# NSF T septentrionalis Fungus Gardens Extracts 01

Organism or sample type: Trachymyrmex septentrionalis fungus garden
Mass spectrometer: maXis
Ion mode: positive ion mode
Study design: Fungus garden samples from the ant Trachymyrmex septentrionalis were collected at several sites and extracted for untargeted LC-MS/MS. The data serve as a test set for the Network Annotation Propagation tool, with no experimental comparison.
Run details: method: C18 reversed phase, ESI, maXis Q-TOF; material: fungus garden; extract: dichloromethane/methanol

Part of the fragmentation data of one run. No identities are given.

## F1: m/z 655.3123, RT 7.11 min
	181.023: 16
	313.122: 46
	314.119: 12
	369.181: 59
	487.122: 14
	543.187: 100
	544.198: 47
	599.249: 76
	600.248: 32
	655.310: 24

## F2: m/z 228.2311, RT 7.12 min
	169.990: 10
	209.118: 2
	228.231: 100

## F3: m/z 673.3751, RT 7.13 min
	173.081: 39
	211.132: 63
	217.105: 51
	255.158: 100
	345.157: 28
	401.215: 93
	402.217: 19
	445.238: 40
	573.289: 17
	673.376: 37

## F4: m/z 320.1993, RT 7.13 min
	171.063: 100
	180.068: 83
	189.064: 17
	205.097: 15
	226.250: 18
	240.086: 18
	255.107: 15
	280.268: 15
	288.142: 15
	318.309: 62

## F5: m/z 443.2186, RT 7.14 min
	184.041: 34
	198.055: 19
	210.057: 100
	211.060: 28
	228.070: 80
	272.056: 41
	331.130: 19
	334.097: 13
	382.202: 86
	383.203: 15

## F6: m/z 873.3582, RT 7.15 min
	404.183: 22
	405.188: 6
	406.183: 2
	448.174: 100
	449.177: 22
	450.174: 7
	451.179: 1

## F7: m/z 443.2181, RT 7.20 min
	184.042: 34
	210.057: 56
	211.056: 11
	228.066: 49
	229.069: 17
	254.177: 9
	272.057: 100
	382.203: 80
	383.204: 23
	393.194: 11

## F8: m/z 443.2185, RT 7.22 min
	210.058: 36
	228.068: 14
	254.172: 7
	272.058: 100
	273.081: 6
	274.051: 8
	290.065: 6
	382.202: 40
	383.210: 8
	393.182: 7

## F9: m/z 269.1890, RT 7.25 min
	171.078: 41
	172.080: 9
	199.115: 9
	209.135: 11
	211.109: 25
	213.126: 100
	214.129: 30
	215.135: 10
	226.132: 21
	236.004: 9

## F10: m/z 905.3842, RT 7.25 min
	198.055: 5
	382.198: 17
	404.183: 87
	405.183: 7
	448.175: 65
	449.182: 10
	450.177: 5
	480.198: 100
	481.203: 23
	482.207: 7

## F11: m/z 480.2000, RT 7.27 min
	212.146: 34
	228.066: 67
	230.067: 34
	253.216: 39
	295.726: 39
	382.201: 69
	403.190: 37
	404.187: 100
	405.193: 30
	406.189: 68

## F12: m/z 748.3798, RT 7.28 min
	299.256: 1
	321.233: 1
	404.188: 10
	405.185: 2
	448.174: 100
	448.250: 1
	449.174: 20
	450.169: 5
	451.181: 2
	575.492: 1

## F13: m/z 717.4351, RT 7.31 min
	193.119: 20
	195.007: 22
	211.134: 92
	229.143: 100
	329.223: 35
	339.171: 48
	340.182: 30
	448.189: 28
	578.534: 33
	715.369: 20

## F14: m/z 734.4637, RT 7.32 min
	195.002: 56
	211.134: 100
	229.138: 38
	283.263: 38
	313.267: 26
	353.261: 33
	457.272: 31
	564.521: 27
	652.515: 27
	718.166: 32

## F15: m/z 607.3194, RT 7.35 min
	232.112: 3
	245.076: 36
	246.080: 7
	283.257: 10
	315.154: 100
	316.161: 14
	317.157: 4
	515.003: 3
	547.286: 3
	605.433: 4

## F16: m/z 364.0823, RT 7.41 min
	166.986: 11
	167.994: 12
	181.069: 8
	183.082: 7
	236.201: 33
	260.020: 71
	261.028: 17
	286.035: 100
	288.025: 10
	364.084: 88

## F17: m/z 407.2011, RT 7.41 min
	191.143: 22
	224.109: 19
	225.089: 59
	239.141: 59
	251.106: 100
	303.138: 95
	329.151: 56
	330.160: 28
	331.171: 21
	407.198: 31

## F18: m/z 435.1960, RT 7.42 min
	277.116: 12
	299.258: 11
	305.196: 16
	337.238: 10
	368.353: 11
	375.200: 11
	393.193: 20
	398.335: 10
	405.193: 11
	433.290: 100

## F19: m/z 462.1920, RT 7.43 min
	192.007: 18
	233.087: 14
	286.241: 16
	359.139: 14
	380.095: 13
	392.265: 12
	418.207: 24
	419.212: 19
	420.021: 15
	462.188: 100

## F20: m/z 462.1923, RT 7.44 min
	210.149: 10
	226.144: 8
	232.036: 12
	295.920: 9
	302.214: 15
	309.121: 8
	350.160: 9
	418.196: 19
	421.265: 12
	462.194: 100

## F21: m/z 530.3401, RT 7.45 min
	199.106: 14
	208.116: 16
	294.184: 9
	360.218: 100
	360.721: 47
	361.219: 32
	361.727: 8
	369.224: 13
	491.142: 10
	527.354: 9

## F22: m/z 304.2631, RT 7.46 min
	178.168: 13
	183.119: 20
	189.162: 25
	190.094: 15
	200.963: 12
	258.037: 13
	259.237: 21
	302.244: 32
	302.280: 27
	304.260: 100

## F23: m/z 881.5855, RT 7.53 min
	198.054: 32
	248.031: 31
	249.062: 66
	266.041: 47
	284.051: 35
	291.076: 100
	309.084: 25
	323.099: 35
	327.096: 30
	341.107: 48

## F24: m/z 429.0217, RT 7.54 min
	167.994: 12
	170.008: 1
	229.056: 1
	234.040: 5
	237.162: 1
	262.035: 100
	263.038: 12
	264.032: 6
	265.032: 3
	377.197: 2

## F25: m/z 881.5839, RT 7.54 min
	184.034: 54
	248.031: 88
	249.064: 41
	266.042: 50
	273.062: 50
	284.052: 87
	291.071: 100
	292.081: 39
	309.084: 72
	341.107: 57

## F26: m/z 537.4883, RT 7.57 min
	269.246: 12
	283.261: 21
	284.267: 2
	299.313: 2
	300.290: 4
	311.256: 2
	326.304: 12
	340.322: 100
	341.322: 8
	366.335: 7

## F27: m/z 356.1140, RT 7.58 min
	177.041: 22
	189.128: 17
	208.087: 29
	266.066: 26
	300.055: 97
	302.054: 33
	308.112: 33
	310.125: 18
	323.129: 49
	356.110: 100

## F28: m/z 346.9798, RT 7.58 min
	167.995: 5
	179.998: 100
	180.996: 16
	181.990: 35
	255.279: 4
	262.137: 8
	317.196: 5
	327.239: 6
	333.154: 3
	345.330: 4

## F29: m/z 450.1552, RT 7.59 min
	199.112: 8
	227.109: 21
	260.020: 57
	269.153: 11
	283.170: 16
	316.081: 100
	356.113: 15
	394.091: 76
	395.098: 22
	450.158: 92

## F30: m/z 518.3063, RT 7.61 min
	188.141: 44
	209.099: 7
	228.102: 12
	287.140: 9
	310.179: 43
	311.179: 14
	336.194: 10
	391.205: 9
	414.242: 100
	415.245: 36

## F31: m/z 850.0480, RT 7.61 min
	168.103: 3
	299.258: 37
	309.276: 6
	339.175: 3
	472.135: 3
	540.281: 4
	583.390: 4
	675.954: 3
	807.997: 100
	809.006: 19

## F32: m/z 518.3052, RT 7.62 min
	188.143: 73
	189.143: 19
	228.108: 23
	254.114: 12
	310.183: 83
	336.194: 26
	391.211: 19
	414.245: 100
	415.244: 77
	518.311: 12

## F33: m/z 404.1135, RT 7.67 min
	195.082: 54
	237.128: 51
	238.140: 62
	265.061: 44
	275.243: 27
	300.052: 32
	348.202: 28
	359.191: 38
	370.125: 54
	404.113: 100

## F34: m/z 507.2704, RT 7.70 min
	173.037: 3
	175.109: 4
	249.112: 12
	250.115: 4
	260.002: 5
	264.060: 3
	378.203: 4
	425.983: 22
	426.982: 4
	507.272: 100

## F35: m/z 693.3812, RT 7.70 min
	299.254: 2
	466.186: 1
	523.474: 3
	536.485: 2
	549.487: 3
	551.502: 5
	552.505: 2
	553.510: 2
	691.462: 3
	693.381: 100

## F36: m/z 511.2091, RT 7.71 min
	274.979: 6
	315.306: 5
	349.211: 4
	383.215: 5
	389.252: 8
	425.990: 7
	505.340: 7
	508.276: 12
	508.452: 6
	511.208: 100

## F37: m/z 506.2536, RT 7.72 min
	177.039: 17
	185.093: 16
	193.080: 18
	249.115: 100
	257.028: 17
	341.015: 22
	363.282: 21
	395.187: 17
	425.985: 25
	504.435: 17

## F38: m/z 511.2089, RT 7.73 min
	258.992: 9
	265.116: 9
	303.147: 14
	323.198: 9
	343.089: 11
	352.105: 10
	392.153: 9
	425.987: 11
	508.283: 12
	511.208: 100

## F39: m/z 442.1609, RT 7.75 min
	207.985: 13
	231.052: 15
	278.002: 66
	291.089: 12
	310.138: 12
	312.118: 12
	327.102: 11
	360.084: 100
	361.085: 20
	375.104: 11

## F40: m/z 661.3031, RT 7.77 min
	303.186: 3
	311.289: 4
	359.180: 2
	455.136: 6
	509.447: 3
	523.469: 10
	524.482: 3
	605.236: 11
	607.240: 5
	661.300: 100

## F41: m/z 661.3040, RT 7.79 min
	238.150: 7
	251.092: 9
	380.281: 10
	455.129: 8
	523.474: 59
	569.339: 8
	602.355: 7
	613.226: 7
	633.423: 8
	661.303: 100

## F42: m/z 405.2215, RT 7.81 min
	167.991: 9
	193.098: 5
	215.075: 4
	221.097: 7
	222.104: 7
	249.129: 100
	250.129: 14
	255.174: 4
	327.175: 96
	328.182: 15

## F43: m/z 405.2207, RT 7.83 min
	206.104: 5
	207.076: 5
	209.093: 7
	219.174: 6
	235.111: 5
	249.127: 100
	250.130: 24
	298.139: 5
	327.174: 65
	328.179: 11

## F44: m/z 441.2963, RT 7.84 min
	186.037: 12
	193.096: 13
	248.034: 15
	266.043: 11
	274.205: 11
	327.176: 100
	328.181: 24
	345.075: 10
	405.228: 25
	406.224: 13

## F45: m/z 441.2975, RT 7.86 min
	193.098: 5
	249.060: 5
	249.131: 8
	250.128: 3
	327.175: 100
	328.177: 31
	329.184: 8
	341.111: 4
	405.222: 25
	406.225: 10

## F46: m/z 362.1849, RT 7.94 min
	248.113: 21
	257.121: 18
	267.089: 15
	268.094: 15
	285.100: 28
	298.157: 40
	303.116: 37
	312.137: 13
	331.070: 14
	362.185: 100

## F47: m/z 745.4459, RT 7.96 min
	195.003: 100
	211.134: 31
	299.262: 32
	311.294: 56
	419.218: 56
	439.265: 32
	447.251: 45
	549.481: 34
	575.498: 52
	576.534: 43

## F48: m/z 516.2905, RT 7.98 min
	224.045: 3
	231.144: 4
	243.180: 4
	329.138: 11
	330.149: 10
	372.343: 3
	434.211: 100
	435.211: 42
	436.217: 6
	516.290: 41

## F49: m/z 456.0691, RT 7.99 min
	179.993: 33
	180.999: 10
	191.993: 16
	207.005: 95
	208.007: 16
	255.096: 30
	256.102: 15
	272.057: 34
	289.083: 100
	290.087: 25

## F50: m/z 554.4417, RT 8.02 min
	283.265: 29
	284.263: 8
	311.288: 4
	340.321: 100
	341.326: 26
	342.324: 7
	366.338: 6
	422.395: 3
	539.100: 3
	554.445: 5

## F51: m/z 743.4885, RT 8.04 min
	195.004: 13
	308.269: 5
	309.272: 6
	327.293: 4
	419.224: 3
	447.245: 4
	550.496: 4
	551.504: 4
	741.497: 3
	743.491: 100

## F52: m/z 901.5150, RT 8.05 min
	211.133: 71
	229.144: 51
	255.163: 34
	306.035: 41
	401.218: 100
	445.246: 54
	483.295: 47
	629.349: 49
	673.374: 38
	901.516: 76

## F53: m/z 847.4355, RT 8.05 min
	184.071: 1
	229.147: 1
	299.258: 4
	300.263: 1
	329.236: 1
	458.289: 1
	675.966: 1
	808.001: 12
	809.010: 3
	847.435: 100

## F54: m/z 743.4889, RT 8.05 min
	195.002: 19
	300.259: 7
	308.274: 9
	419.223: 11
	433.225: 10
	447.250: 11
	549.494: 9
	550.496: 11
	647.465: 9
	743.491: 100

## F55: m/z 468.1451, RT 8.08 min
	260.020: 9
	286.034: 7
	287.143: 17
	311.296: 17
	364.082: 100
	365.086: 16
	368.352: 33
	369.352: 8
	390.096: 10
	468.146: 59

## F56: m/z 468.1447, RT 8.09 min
	286.034: 12
	287.143: 14
	311.295: 27
	312.051: 13
	364.082: 100
	365.086: 21
	366.083: 10
	368.353: 42
	390.099: 9
	468.145: 67

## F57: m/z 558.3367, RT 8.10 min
	225.122: 6
	239.143: 100
	240.154: 15
	341.326: 6
	343.207: 80
	344.208: 11
	345.212: 7
	523.240: 8
	555.511: 7
	556.512: 7

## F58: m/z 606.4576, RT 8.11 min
	173.134: 3
	259.240: 4
	282.162: 3
	283.263: 11
	284.279: 4
	301.049: 3
	307.263: 100
	308.267: 13
	317.201: 8
	535.505: 3

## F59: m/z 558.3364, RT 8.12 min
	239.142: 100
	240.144: 23
	277.092: 9
	307.257: 7
	337.205: 12
	343.206: 45
	344.214: 12
	393.087: 9
	403.207: 8
	443.867: 7

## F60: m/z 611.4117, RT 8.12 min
	259.239: 8
	260.252: 5
	277.161: 3
	283.266: 19
	289.158: 3
	323.198: 3
	398.256: 3
	513.378: 5
	609.267: 3
	611.411: 100

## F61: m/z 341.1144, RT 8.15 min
	174.131: 2
	175.135: 3
	225.049: 2
	226.056: 14
	227.057: 4
	259.036: 100
	260.041: 17
	261.029: 9
	263.231: 2
	308.131: 3

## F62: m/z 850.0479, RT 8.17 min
	272.095: 2
	299.259: 13
	300.260: 3
	313.276: 2
	523.492: 1
	675.987: 3
	808.000: 100
	809.006: 20
	810.003: 4
	850.050: 3

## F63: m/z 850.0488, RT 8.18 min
	299.258: 18
	300.264: 2
	301.155: 2
	583.978: 3
	675.983: 4
	808.000: 100
	808.096: 2
	809.009: 20
	810.009: 3
	812.420: 2

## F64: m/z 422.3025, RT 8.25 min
	171.138: 4
	223.202: 3
	251.141: 4
	275.145: 3
	282.282: 3
	287.147: 4
	332.122: 2
	404.292: 32
	405.296: 11
	422.303: 100

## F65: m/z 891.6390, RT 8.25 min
	191.144: 10
	192.146: 2
	239.140: 2
	283.263: 12
	284.270: 4
	323.101: 2
	343.205: 4
	382.310: 100
	383.315: 23
	510.332: 5

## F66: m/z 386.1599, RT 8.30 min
	167.995: 24
	169.986: 8
	187.148: 10
	260.019: 100
	261.021: 9
	262.015: 10
	339.215: 8
	383.317: 9
	384.330: 19
	386.163: 96

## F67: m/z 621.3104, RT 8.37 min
	223.063: 1
	283.106: 1
	371.187: 1
	415.142: 1
	433.155: 13
	434.163: 2
	565.248: 20
	566.250: 6
	618.421: 1
	621.311: 100

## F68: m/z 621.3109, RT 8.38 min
	314.113: 4
	332.261: 4
	393.973: 6
	405.213: 3
	414.236: 9
	415.238: 5
	433.153: 17
	565.254: 16
	619.351: 6
	621.309: 100

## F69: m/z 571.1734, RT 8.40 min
	313.206: 9
	328.292: 7
	368.350: 12
	377.043: 29
	378.157: 9
	399.030: 27
	400.032: 14
	404.185: 48
	405.181: 14
	571.173: 100

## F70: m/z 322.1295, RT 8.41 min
	167.993: 46
	168.998: 7
	169.986: 6
	193.159: 9
	196.168: 7
	198.221: 5
	221.881: 10
	237.137: 5
	240.232: 13
	322.128: 100

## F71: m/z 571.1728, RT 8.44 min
	299.254: 11
	317.252: 17
	331.217: 22
	333.240: 6
	377.043: 14
	399.028: 42
	404.186: 40
	405.186: 12
	569.529: 100
	571.173: 88

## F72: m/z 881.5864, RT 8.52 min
	184.038: 30
	193.096: 43
	248.032: 25
	249.063: 40
	266.044: 44
	273.064: 16
	284.056: 68
	291.073: 100
	309.085: 58
	327.095: 47

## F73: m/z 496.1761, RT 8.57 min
	181.102: 38
	193.099: 56
	207.117: 36
	267.009: 19
	284.059: 58
	285.060: 18
	286.058: 15
	330.949: 100
	331.951: 19
	332.963: 16

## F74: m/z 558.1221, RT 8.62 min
	197.040: 16
	197.958: 19
	225.995: 29
	256.092: 19
	282.072: 24
	299.143: 35
	301.160: 19
	332.120: 21
	454.068: 21
	558.125: 100

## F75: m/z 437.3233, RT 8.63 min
	191.144: 8
	211.147: 7
	233.232: 8
	249.145: 7
	273.100: 8
	325.309: 6
	339.214: 7
	380.325: 7
	435.278: 8
	437.324: 100

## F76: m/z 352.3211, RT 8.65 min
	173.135: 7
	178.051: 9
	179.183: 8
	212.165: 6
	270.283: 5
	277.217: 6
	282.238: 6
	313.287: 5
	350.191: 11
	352.323: 100

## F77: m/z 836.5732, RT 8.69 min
	280.227: 55
	281.228: 17
	292.229: 9
	322.235: 7
	340.247: 33
	358.259: 100
	359.258: 24
	520.311: 36
	521.316: 6
	807.997: 9

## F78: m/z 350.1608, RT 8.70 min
	167.993: 100
	169.000: 22
	169.987: 22
	219.171: 13
	223.113: 11
	277.223: 20
	288.175: 6
	292.114: 9
	309.258: 6
	350.163: 11

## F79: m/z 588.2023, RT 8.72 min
	299.145: 16
	300.140: 15
	327.285: 17
	362.060: 20
	403.201: 100
	404.204: 47
	466.130: 44
	468.122: 22
	570.195: 48
	571.195: 23

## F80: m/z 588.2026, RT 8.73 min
	167.993: 21
	325.153: 36
	403.198: 100
	404.205: 47
	421.159: 27
	451.746: 20
	466.131: 97
	467.133: 31
	570.189: 38
	571.196: 31

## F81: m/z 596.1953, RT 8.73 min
	191.143: 38
	297.279: 10
	383.222: 9
	384.225: 6
	390.026: 6
	446.092: 47
	447.094: 16
	448.088: 9
	540.134: 28
	596.196: 100

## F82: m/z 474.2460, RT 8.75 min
	173.134: 5
	191.143: 73
	192.146: 11
	225.127: 6
	268.077: 8
	324.139: 5
	418.182: 100
	419.186: 17
	420.190: 6
	474.247: 79

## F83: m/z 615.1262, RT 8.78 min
	225.090: 2
	281.153: 5
	314.067: 12
	315.070: 2
	330.102: 7
	392.074: 6
	448.139: 100
	449.145: 32
	450.139: 11
	613.416: 3

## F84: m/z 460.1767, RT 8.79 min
	209.133: 14
	215.143: 6
	222.103: 13
	237.127: 100
	238.130: 12
	293.191: 25
	300.054: 5
	356.116: 42
	357.115: 11
	460.183: 8

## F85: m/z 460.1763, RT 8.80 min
	209.133: 26
	210.136: 5
	222.107: 9
	237.128: 100
	238.130: 17
	293.191: 20
	356.116: 32
	357.123: 6
	404.110: 4
	460.174: 7

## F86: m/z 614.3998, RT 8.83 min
	191.142: 27
	239.143: 100
	240.147: 17
	295.208: 55
	296.209: 9
	343.203: 28
	399.271: 23
	400.272: 10
	447.269: 11
	448.134: 13

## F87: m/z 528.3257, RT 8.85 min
	180.077: 9
	209.138: 19
	225.130: 11
	251.142: 36
	291.132: 10
	355.194: 15
	362.067: 100
	363.071: 23
	363.173: 9
	364.067: 14

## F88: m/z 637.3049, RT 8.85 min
	184.086: 10
	307.264: 8
	329.068: 9
	393.084: 47
	450.253: 8
	470.112: 9
	582.259: 11
	616.345: 8
	635.495: 10
	637.301: 100

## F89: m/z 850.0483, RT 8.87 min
	299.260: 10
	354.266: 5
	373.275: 4
	537.492: 4
	722.475: 3
	808.002: 100
	809.001: 11
	810.027: 3
	846.457: 3
	847.491: 3

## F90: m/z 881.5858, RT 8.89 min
	184.036: 12
	206.020: 10
	248.031: 12
	249.067: 9
	266.042: 22
	284.051: 7
	291.074: 24
	309.083: 20
	327.094: 7
	879.603: 100

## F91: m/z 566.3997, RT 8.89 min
	191.142: 96
	239.144: 89
	240.150: 17
	295.202: 27
	345.186: 41
	351.271: 42
	396.072: 21
	399.273: 100
	400.274: 37
	401.249: 25

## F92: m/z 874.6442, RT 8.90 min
	283.268: 3
	309.278: 6
	311.293: 100
	312.297: 23
	316.218: 4
	475.409: 3
	571.152: 4
	577.509: 5
	818.862: 4
	872.570: 36

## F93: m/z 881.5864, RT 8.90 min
	193.095: 8
	248.035: 14
	249.061: 18
	266.042: 18
	273.064: 9
	284.051: 18
	291.072: 35
	309.085: 14
	327.094: 12
	879.605: 100

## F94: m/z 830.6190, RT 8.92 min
	229.145: 4
	311.294: 100
	312.299: 23
	355.314: 3
	451.326: 4
	535.474: 13
	537.487: 3
	641.347: 4
	692.437: 3
	814.483: 5

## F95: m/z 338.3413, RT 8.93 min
	198.185: 12
	212.207: 18
	226.216: 16
	241.234: 21
	247.241: 13
	254.250: 100
	255.249: 20
	256.265: 66
	336.325: 67
	338.345: 84

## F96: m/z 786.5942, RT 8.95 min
	184.073: 35
	280.191: 4
	283.258: 4
	283.827: 3
	311.295: 100
	312.300: 30
	603.535: 4
	663.407: 3
	750.505: 4
	783.495: 4

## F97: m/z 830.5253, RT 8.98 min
	339.182: 7
	413.220: 15
	457.282: 7
	641.356: 67
	642.352: 25
	643.356: 9
	659.358: 27
	813.500: 100
	814.501: 37
	815.497: 11

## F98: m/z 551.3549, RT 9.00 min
	185.080: 30
	340.025: 9
	379.208: 38
	437.220: 16
	439.234: 14
	440.231: 12
	491.330: 53
	492.334: 20
	549.485: 9
	551.358: 100

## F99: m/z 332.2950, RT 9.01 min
	200.135: 3
	214.126: 6
	246.151: 4
	255.867: 5
	276.200: 5
	288.148: 6
	312.237: 6
	330.273: 6
	330.349: 7
	332.294: 100

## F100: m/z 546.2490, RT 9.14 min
	175.112: 9
	231.175: 100
	232.177: 19
	293.172: 19
	323.205: 8
	490.185: 6
	533.344: 12
	534.339: 9
	544.411: 10
	546.254: 24

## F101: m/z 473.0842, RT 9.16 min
	167.994: 50
	169.990: 12
	179.993: 20
	187.149: 10
	222.003: 10
	247.187: 13
	306.098: 100
	307.105: 29
	308.087: 15
	471.329: 10

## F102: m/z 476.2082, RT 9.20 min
	197.091: 17
	239.144: 48
	253.157: 17
	260.023: 23
	316.074: 20
	317.090: 22
	337.182: 18
	364.084: 18
	420.147: 100
	476.211: 90

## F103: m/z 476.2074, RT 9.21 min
	197.093: 20
	239.144: 67
	253.155: 41
	316.079: 34
	318.991: 19
	364.355: 49
	381.317: 19
	420.145: 100
	421.144: 27
	476.207: 81

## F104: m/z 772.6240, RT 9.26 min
	173.133: 77
	174.135: 15
	185.131: 14
	255.211: 48
	256.215: 10
	303.303: 20
	321.314: 38
	338.341: 100
	339.341: 21
	340.360: 8

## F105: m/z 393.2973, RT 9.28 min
	200.117: 7
	219.172: 8
	240.053: 7
	281.174: 31
	295.205: 7
	343.341: 7
	354.233: 8
	362.289: 10
	391.289: 6
	393.295: 100

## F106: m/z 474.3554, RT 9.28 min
	183.112: 6
	197.091: 9
	219.208: 6
	250.111: 10
	283.266: 6
	362.231: 37
	363.237: 12
	364.356: 9
	472.344: 7
	474.351: 100

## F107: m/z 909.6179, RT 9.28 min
	198.053: 44
	206.023: 8
	248.031: 12
	266.045: 17
	284.054: 40
	305.089: 14
	323.100: 100
	341.113: 78
	342.119: 16
	474.355: 6

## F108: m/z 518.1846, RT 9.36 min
	207.046: 16
	235.111: 10
	249.097: 13
	249.146: 13
	251.048: 24
	281.120: 19
	377.192: 19
	406.062: 19
	462.124: 26
	518.185: 100

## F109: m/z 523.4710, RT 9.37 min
	225.048: 27
	251.048: 98
	252.045: 24
	259.050: 21
	356.117: 100
	377.184: 23
	503.267: 28
	503.313: 26
	521.399: 23
	523.476: 32

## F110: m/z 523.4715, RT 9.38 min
	251.048: 36
	300.056: 8
	314.067: 10
	354.099: 16
	356.113: 100
	357.127: 15
	358.112: 27
	377.191: 8
	503.332: 8
	521.504: 12

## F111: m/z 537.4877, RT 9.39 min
	168.992: 22
	175.109: 55
	204.076: 21
	211.073: 19
	226.096: 55
	282.285: 36
	300.067: 20
	371.207: 100
	372.206: 66
	535.474: 26

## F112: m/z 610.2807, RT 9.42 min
	189.127: 3
	217.159: 8
	281.153: 5
	295.206: 100
	296.209: 20
	356.114: 9
	443.293: 7
	444.298: 3
	554.217: 5
	610.280: 17

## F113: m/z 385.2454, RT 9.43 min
	194.097: 2
	219.111: 1
	223.148: 1
	254.248: 1
	273.120: 100
	274.125: 10
	275.115: 13
	324.336: 1
	382.368: 1
	385.247: 26

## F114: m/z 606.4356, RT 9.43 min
	217.160: 11
	258.153: 12
	276.159: 16
	281.151: 7
	295.204: 100
	322.164: 16
	336.182: 7
	356.116: 9
	434.289: 9
	554.221: 6

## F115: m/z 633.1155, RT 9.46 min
	195.081: 2
	270.006: 4
	285.126: 2
	299.145: 3
	361.058: 8
	362.067: 19
	363.065: 5
	466.129: 100
	467.133: 36
	468.131: 11

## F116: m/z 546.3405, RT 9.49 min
	183.023: 23
	191.141: 100
	192.145: 35
	206.098: 90
	251.060: 23
	356.201: 20
	360.263: 25
	371.218: 23
	544.423: 29
	544.506: 21

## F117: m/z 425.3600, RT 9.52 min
	260.022: 10
	299.165: 15
	300.168: 4
	314.187: 27
	316.081: 5
	355.223: 6
	356.227: 4
	370.252: 4
	372.137: 4
	425.361: 100

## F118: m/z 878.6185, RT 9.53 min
	308.257: 58
	322.274: 49
	334.275: 19
	368.282: 28
	382.295: 39
	386.289: 100
	400.304: 89
	401.310: 20
	548.343: 34
	562.356: 23
